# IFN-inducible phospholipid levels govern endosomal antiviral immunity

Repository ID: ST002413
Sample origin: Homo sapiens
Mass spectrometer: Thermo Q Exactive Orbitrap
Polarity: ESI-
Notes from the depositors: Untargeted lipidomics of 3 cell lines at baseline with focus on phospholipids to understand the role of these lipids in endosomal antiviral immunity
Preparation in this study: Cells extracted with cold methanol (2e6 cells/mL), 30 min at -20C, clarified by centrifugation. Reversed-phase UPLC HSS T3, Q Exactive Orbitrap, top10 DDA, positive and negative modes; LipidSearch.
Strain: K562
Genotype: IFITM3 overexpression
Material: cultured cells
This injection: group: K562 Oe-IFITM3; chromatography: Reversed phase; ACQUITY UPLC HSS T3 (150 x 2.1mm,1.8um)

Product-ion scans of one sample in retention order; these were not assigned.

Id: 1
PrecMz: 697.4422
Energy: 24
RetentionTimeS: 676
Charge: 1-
mz: [505.323, 92.075, 437.177, 542.320, 106.969, 118.916]
abundance: [1000, 614, 444, 436, 376, 341]

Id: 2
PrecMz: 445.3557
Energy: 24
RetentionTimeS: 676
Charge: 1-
mz: [445.356, 205.901, 84.992, 83.011]
abundance: [1000, 288, 226, 215]

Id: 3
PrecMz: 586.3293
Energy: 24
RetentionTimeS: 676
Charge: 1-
mz: [61.987, 255.234, 92.072, 92.077, 181.026]
abundance: [1000, 90, 73, 64, 41]

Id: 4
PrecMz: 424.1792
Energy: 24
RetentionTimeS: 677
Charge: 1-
mz: [339.200, 61.987, 340.203, 255.233, 92.072, 395.805, 324.315, 123.033, 152.185, 91.866]
abundance: [1000, 551, 531, 237, 186, 178, 166, 155, 144, 139]

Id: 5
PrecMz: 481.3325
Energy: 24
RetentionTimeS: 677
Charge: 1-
mz: [61.987, 92.074, 340.716, 182.881, 95.878]
abundance: [1000, 804, 620, 615, 513]

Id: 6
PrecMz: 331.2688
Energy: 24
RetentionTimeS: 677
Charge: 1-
mz: [331.269, 92.076, 104.552, 164.358, 97.615, 87.630, 81.811]
abundance: [1000, 330, 191, 185, 172, 163, 160]

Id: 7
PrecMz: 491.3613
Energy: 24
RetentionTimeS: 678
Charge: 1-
mz: [80.723, 144.026, 181.535, 57.097, 68.799, 55.680]
abundance: [1000, 905, 774, 691, 689, 660]

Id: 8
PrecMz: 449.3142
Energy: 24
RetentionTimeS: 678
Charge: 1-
mz: [92.076, 61.987, 239.785, 344.310, 134.902, 51.056]
abundance: [1000, 679, 543, 509, 443, 395]

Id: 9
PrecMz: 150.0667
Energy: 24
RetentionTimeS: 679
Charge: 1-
mz: [65.997, 65.013, 136.016, 92.024, 83.024, 61.987, 150.066, 118.899, 63.991]
abundance: [1000, 884, 652, 558, 550, 446, 358, 276, 228]

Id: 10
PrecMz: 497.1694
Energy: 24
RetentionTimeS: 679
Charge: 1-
mz: [497.168, 92.074, 465.454, 171.984, 356.692, 147.990, 146.966, 148.889, 97.902, 88.998, 128.843, 61.987, 68.897, 57.965]
abundance: [1000, 225, 188, 179, 177, 170, 166, 166, 156, 155, 150, 145, 141, 135]

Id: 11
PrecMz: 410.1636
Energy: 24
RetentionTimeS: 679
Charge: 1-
mz: [325.185, 326.189, 92.075, 61.987, 83.049, 132.880, 139.022, 291.321]
abundance: [1000, 230, 165, 153, 140, 94, 92, 88]

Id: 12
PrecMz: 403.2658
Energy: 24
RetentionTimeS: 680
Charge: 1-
mz: [403.265, 92.074, 61.987, 269.035, 286.132, 136.896, 120.858, 80.063]
abundance: [1000, 585, 390, 271, 219, 182, 174, 164]

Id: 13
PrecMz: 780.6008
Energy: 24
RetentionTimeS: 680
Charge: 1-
mz: [61.987, 333.281, 92.075, 279.235, 255.233, 281.251, 766.130, 452.651, 187.844, 366.394, 197.790, 164.192, 139.166]
abundance: [1000, 310, 241, 184, 155, 126, 117, 111, 104, 103, 99, 95, 95]

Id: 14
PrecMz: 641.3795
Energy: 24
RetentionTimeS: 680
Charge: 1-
mz: [463.274, 505.323, 529.657, 61.987]
abundance: [1000, 612, 321, 313]

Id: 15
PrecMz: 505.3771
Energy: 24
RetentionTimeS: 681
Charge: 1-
mz: [59.013, 459.328, 460.330, 445.353]
abundance: [1000, 219, 78, 48]

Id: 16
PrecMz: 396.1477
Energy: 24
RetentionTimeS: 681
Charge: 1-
mz: [311.169, 61.987, 312.173, 83.049, 92.076, 339.198, 247.955, 252.057, 99.862, 59.013]
abundance: [1000, 285, 253, 145, 115, 92, 71, 70, 65, 63]

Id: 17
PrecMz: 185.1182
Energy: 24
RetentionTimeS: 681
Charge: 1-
mz: [185.118, 61.987, 115.920, 59.012, 69.097, 83.024]
abundance: [1000, 498, 373, 362, 161, 149]

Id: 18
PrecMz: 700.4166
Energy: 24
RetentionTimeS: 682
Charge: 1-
mz: [61.987, 281.249, 92.073, 255.234, 469.502, 367.003, 198.132, 679.646, 202.231, 175.166]
abundance: [1000, 374, 163, 74, 73, 71, 66, 63, 58, 54]

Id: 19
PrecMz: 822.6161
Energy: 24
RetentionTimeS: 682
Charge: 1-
mz: [61.987, 281.250, 282.252, 630.525, 106.970, 760.642, 348.963, 282.829, 92.071]
abundance: [1000, 114, 80, 53, 49, 47, 47, 44, 42]

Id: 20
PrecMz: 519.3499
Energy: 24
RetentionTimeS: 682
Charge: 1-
mz: [459.326, 460.332, 92.075, 328.119, 129.828, 103.073, 61.960]
abundance: [1000, 431, 387, 143, 135, 116, 112]

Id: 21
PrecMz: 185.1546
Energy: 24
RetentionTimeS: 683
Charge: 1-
mz: [185.154, 61.987, 59.013, 115.920, 183.138, 159.914, 137.124, 55.064]
abundance: [1000, 646, 421, 370, 328, 202, 170, 158]

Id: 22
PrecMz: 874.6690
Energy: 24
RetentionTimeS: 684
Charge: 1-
mz: [61.987, 798.667, 281.249, 799.664, 797.661, 168.042, 78.958, 539.814]
abundance: [1000, 234, 125, 125, 94, 78, 43, 41]

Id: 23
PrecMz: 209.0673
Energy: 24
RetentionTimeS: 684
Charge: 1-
mz: [209.067, 119.962, 207.012, 61.987, 76.969, 92.074, 177.860, 127.000, 89.925, 164.895, 191.057, 176.804, 91.920, 77.988, 62.079]
abundance: [1000, 351, 265, 252, 244, 239, 218, 169, 157, 151, 150, 134, 122, 116, 106]

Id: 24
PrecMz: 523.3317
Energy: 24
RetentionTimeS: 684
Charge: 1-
mz: [61.987, 391.235, 92.076, 392.239, 247.873]
abundance: [1000, 989, 342, 189, 145]

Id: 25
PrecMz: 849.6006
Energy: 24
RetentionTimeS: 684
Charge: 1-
mz: [61.987, 255.234, 798.657, 797.651, 92.074, 281.249, 269.251, 311.297, 256.237, 168.043, 282.255, 313.207, 209.227, 59.013, 127.001]
abundance: [1000, 325, 307, 303, 216, 170, 165, 136, 133, 119, 108, 101, 97, 91, 79]

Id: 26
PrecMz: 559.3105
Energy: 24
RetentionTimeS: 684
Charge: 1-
mz: [92.077, 201.813, 284.166, 474.469, 79.078]
abundance: [1000, 957, 890, 855, 793]

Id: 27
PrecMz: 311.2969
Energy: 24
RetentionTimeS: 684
mz: [311.296, 183.012]
abundance: [1000, 58]

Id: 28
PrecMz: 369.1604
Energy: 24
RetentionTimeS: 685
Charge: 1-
mz: [61.987, 92.076, 311.170, 98.915, 274.308, 83.049]
abundance: [1000, 938, 659, 340, 327, 326]

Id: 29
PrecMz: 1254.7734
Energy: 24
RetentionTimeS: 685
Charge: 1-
mz: [301.715, 92.074, 186.976, 246.293]
abundance: [1000, 869, 860, 855]

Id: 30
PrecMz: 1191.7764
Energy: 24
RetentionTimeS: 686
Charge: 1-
mz: [969.605, 915.590, 607.399, 92.077, 221.155, 970.589, 698.110, 1073.708, 272.134, 445.254, 178.875, 92.072]
abundance: [1000, 803, 503, 479, 371, 368, 333, 314, 281, 270, 239, 235]

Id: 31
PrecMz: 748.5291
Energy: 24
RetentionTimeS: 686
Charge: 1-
mz: [61.987, 104.652, 224.438, 178.654, 70.872, 90.617, 90.014, 60.544, 93.179, 98.265, 83.244, 53.641]
abundance: [1000, 287, 266, 236, 229, 225, 220, 216, 210, 205, 202, 173]

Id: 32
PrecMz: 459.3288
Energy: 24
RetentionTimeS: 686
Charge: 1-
mz: [459.328, 51.038, 51.035, 263.851, 86.049, 119.963, 58.064]
abundance: [1000, 45, 17, 16, 15, 15, 11]

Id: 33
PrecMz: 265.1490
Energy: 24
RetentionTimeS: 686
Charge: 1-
mz: [265.149, 61.987, 92.073, 96.959, 104.063, 69.061, 81.877]
abundance: [1000, 268, 200, 124, 88, 79, 77]

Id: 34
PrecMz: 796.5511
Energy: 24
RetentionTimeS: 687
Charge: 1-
mz: [281.250, 61.987, 92.074, 728.562, 376.787, 92.000, 139.929, 290.146, 129.001, 119.859, 56.978]
abundance: [1000, 342, 295, 178, 142, 126, 124, 121, 116, 116, 107]

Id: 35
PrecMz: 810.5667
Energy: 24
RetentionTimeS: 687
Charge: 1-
mz: [281.250, 61.987, 759.610, 283.264, 115.089]
abundance: [1000, 381, 154, 145, 129]

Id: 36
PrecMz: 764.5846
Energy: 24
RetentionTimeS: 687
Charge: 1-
mz: [255.234, 92.074, 61.987, 658.471, 128.107, 60.044]
abundance: [1000, 832, 579, 356, 275, 216]

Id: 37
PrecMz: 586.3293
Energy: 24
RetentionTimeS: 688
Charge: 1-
mz: [61.987, 92.077, 92.072, 255.234, 359.691]
abundance: [1000, 61, 55, 51, 41]

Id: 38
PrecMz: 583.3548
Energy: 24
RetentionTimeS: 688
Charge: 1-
mz: [391.235, 523.332, 92.074, 392.236, 103.985, 59.904, 70.883]
abundance: [1000, 279, 193, 153, 142, 119, 117]

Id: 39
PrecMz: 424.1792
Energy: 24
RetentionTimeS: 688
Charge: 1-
mz: [339.200, 61.987, 340.203, 228.769, 214.882, 282.173, 147.880]
abundance: [1000, 479, 332, 141, 126, 121, 107]

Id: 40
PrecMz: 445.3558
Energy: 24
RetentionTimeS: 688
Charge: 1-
mz: [445.356, 325.186, 61.987, 393.712, 443.742, 112.002, 67.094]
abundance: [1000, 365, 299, 248, 245, 237, 187]

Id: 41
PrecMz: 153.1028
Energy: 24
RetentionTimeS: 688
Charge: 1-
mz: [81.045, 95.060, 153.103, 59.012, 65.997, 151.040, 151.052, 65.014, 60.932, 106.920, 67.048]
abundance: [1000, 778, 699, 675, 430, 267, 246, 231, 224, 215, 196]

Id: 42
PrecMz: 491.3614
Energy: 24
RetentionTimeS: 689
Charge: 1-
mz: [92.074, 325.187, 470.414, 339.162, 184.834, 402.319, 197.236, 59.012, 246.017, 77.095]
abundance: [1000, 912, 683, 633, 564, 552, 537, 512, 462, 421]

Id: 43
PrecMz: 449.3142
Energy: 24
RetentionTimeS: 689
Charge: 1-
mz: [61.987, 92.075, 166.990, 305.732, 96.085, 210.934, 86.103, 212.794]
abundance: [1000, 788, 614, 609, 549, 547, 507, 504]

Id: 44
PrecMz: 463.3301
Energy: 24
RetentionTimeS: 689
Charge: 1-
mz: [59.013, 61.987, 92.075, 265.158, 82.096, 96.065, 132.825]
abundance: [1000, 227, 138, 47, 46, 44, 44]

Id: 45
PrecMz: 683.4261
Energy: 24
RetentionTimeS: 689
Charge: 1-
mz: [505.324, 506.323, 637.425, 338.149, 158.975, 61.987, 88.996]
abundance: [1000, 338, 236, 183, 162, 133, 130]

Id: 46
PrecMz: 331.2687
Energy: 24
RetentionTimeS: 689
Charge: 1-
mz: [331.268, 92.074, 296.191, 101.971]
abundance: [1000, 536, 187, 174]

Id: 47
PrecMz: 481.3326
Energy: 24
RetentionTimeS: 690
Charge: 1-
mz: [92.072, 61.987, 261.920, 469.801, 77.052, 65.080]
abundance: [1000, 359, 358, 347, 314, 269]

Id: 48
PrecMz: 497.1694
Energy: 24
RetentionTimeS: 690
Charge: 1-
mz: [497.170, 92.074, 61.987, 171.983, 482.077, 146.966, 221.910, 185.983, 258.288]
abundance: [1000, 322, 239, 217, 126, 117, 115, 107, 101]

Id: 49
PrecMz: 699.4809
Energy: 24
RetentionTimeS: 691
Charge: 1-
mz: [61.987, 699.479, 281.249, 92.073, 506.326, 505.324, 319.215, 279.733, 541.839, 57.040, 51.035]
abundance: [1000, 827, 360, 201, 106, 105, 78, 73, 65, 56, 53]

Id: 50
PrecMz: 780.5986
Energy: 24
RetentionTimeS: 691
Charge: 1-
mz: [61.987, 333.281, 305.250, 255.234, 281.249, 279.235, 387.900, 495.593, 541.638, 528.212, 416.280, 155.053, 478.923, 192.070, 226.081, 92.074, 85.044, 70.950]
abundance: [1000, 689, 429, 256, 156, 118, 110, 108, 104, 100, 99, 97, 94, 92, 91, 79, 79, 68]

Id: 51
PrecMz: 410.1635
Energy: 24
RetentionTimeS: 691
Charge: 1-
mz: [325.185, 326.188, 113.023, 61.987, 69.033, 83.049, 188.189, 146.966, 56.931, 54.891]
abundance: [1000, 302, 181, 173, 112, 101, 79, 77, 70, 65]

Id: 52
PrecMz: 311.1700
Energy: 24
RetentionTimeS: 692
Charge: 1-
mz: [311.169, 183.011]
abundance: [1000, 18]

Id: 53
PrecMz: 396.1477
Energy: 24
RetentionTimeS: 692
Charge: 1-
mz: [311.170, 61.987, 312.173, 83.049, 339.201, 92.075, 275.930, 264.879, 56.960]
abundance: [1000, 338, 212, 141, 109, 107, 73, 63, 49]

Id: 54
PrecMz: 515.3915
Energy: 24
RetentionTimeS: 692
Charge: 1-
mz: [515.391, 383.121, 92.076, 61.987, 277.087, 398.672, 222.217, 506.835, 199.791, 110.921]
abundance: [1000, 369, 244, 204, 146, 145, 140, 137, 126, 126]

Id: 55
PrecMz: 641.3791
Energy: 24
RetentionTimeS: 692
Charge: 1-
mz: [505.321, 463.276, 92.073, 595.375, 177.897, 75.053, 210.260, 231.896]
abundance: [1000, 745, 521, 514, 402, 400, 394, 374]

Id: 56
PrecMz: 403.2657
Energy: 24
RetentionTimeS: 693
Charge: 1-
mz: [403.264, 61.987, 269.034, 270.800, 181.185]
abundance: [1000, 421, 190, 174, 156]

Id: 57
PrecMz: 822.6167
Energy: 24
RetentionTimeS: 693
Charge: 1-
mz: [61.987, 281.249, 92.075, 282.254]
abundance: [1000, 122, 73, 67]

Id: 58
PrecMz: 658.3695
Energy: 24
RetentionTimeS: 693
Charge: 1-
mz: [61.987, 220.504, 227.503, 199.668, 264.762, 196.367, 86.141, 66.141, 53.762, 56.276]
abundance: [1000, 73, 64, 63, 61, 61, 59, 56, 54, 46]

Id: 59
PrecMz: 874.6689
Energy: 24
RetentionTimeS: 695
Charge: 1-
mz: [61.987, 798.659, 799.664, 797.652, 168.043, 281.250, 92.076]
abundance: [1000, 238, 148, 107, 106, 70, 57]

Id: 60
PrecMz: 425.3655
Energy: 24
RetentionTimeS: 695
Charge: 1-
mz: [111.080, 339.200, 425.364, 92.074, 340.203, 325.185, 61.987, 83.049, 273.948, 392.396, 135.004, 168.889, 97.988, 91.911]
abundance: [1000, 685, 436, 331, 241, 229, 176, 144, 133, 125, 116, 114, 109, 103]
